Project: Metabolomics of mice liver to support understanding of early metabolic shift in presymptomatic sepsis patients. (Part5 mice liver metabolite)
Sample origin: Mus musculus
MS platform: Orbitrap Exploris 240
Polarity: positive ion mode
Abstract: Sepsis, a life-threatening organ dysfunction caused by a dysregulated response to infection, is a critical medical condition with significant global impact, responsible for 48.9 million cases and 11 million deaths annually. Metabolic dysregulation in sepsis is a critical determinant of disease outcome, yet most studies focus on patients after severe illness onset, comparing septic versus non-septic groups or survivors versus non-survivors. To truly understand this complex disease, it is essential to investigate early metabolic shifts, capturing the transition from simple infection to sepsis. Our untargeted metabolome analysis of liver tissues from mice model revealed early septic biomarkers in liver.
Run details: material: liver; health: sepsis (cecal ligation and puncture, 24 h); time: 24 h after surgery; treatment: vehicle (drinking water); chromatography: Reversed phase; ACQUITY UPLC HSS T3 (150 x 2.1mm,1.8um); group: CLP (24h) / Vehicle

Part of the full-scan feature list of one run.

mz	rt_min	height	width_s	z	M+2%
183.138	10.09	7.2e4	5	-	-
653.407	10.11	8.2e4	4	-	-
549.918	10.12	1.3e5	18	-	-
121.101	10.12	8.2e4	5	-	-
129.055	10.12	7.9e4	22	-	-
207.174	10.12	7.5e4	8	-	-
481.817	10.12	7.5e4	6	-	-
564.358	10.12	7.1e4	4	-	-
148.097	10.13	8.3e4	5	-	-
360.363	10.14	1.6e5	5	-	-
482.405	10.14	8.0e4	14	-	-
579.361	10.14	7.3e4	7	-	-
250.214	10.16	1.7e5	3	-	-
97.101	10.16	8.5e4	6	-	-
347.125	10.16	8.0e4	8	-	-
518.813	10.18	7.1e4	9	-	-
99.080	10.18	7.1e4	12	-	-
415.211	10.18	7.1e4	9	-	-
299.258	10.19	8.2e5	11	1	-
479.371	10.19	7.9e4	5	-	-
313.274	10.20	5.2e5	11	1	-
281.247	10.20	1.4e5	84	-	-
321.240	10.20	1.2e5	11	-	-
586.453	10.22	7.1e4	3	-	-
387.322	10.24	1.1e5	3	-	-
320.316	10.25	1.8e5	5	-	-
303.289	10.25	1.5e5	8	-	-
86.060	10.25	8.2e4	41	-	-
114.066	10.25	7.4e4	9	-	-
287.269	10.25	7.2e4	7	-	-
183.138	10.25	7.0e4	5	-	-
261.242	10.26	5.6e5	4	-	-
521.326	10.26	1.1e5	15	-	-
498.400	10.26	9.9e4	3	-	-
454.374	10.26	9.8e4	3	-	-
67.054	10.26	7.2e4	9	-	-
125.032	10.26	7.2e4	13	-	-
568.340	10.27	7.3e5	5	1	-
319.284	10.27	7.0e4	8	-	-
363.172	10.28	7.8e5	3	1	-
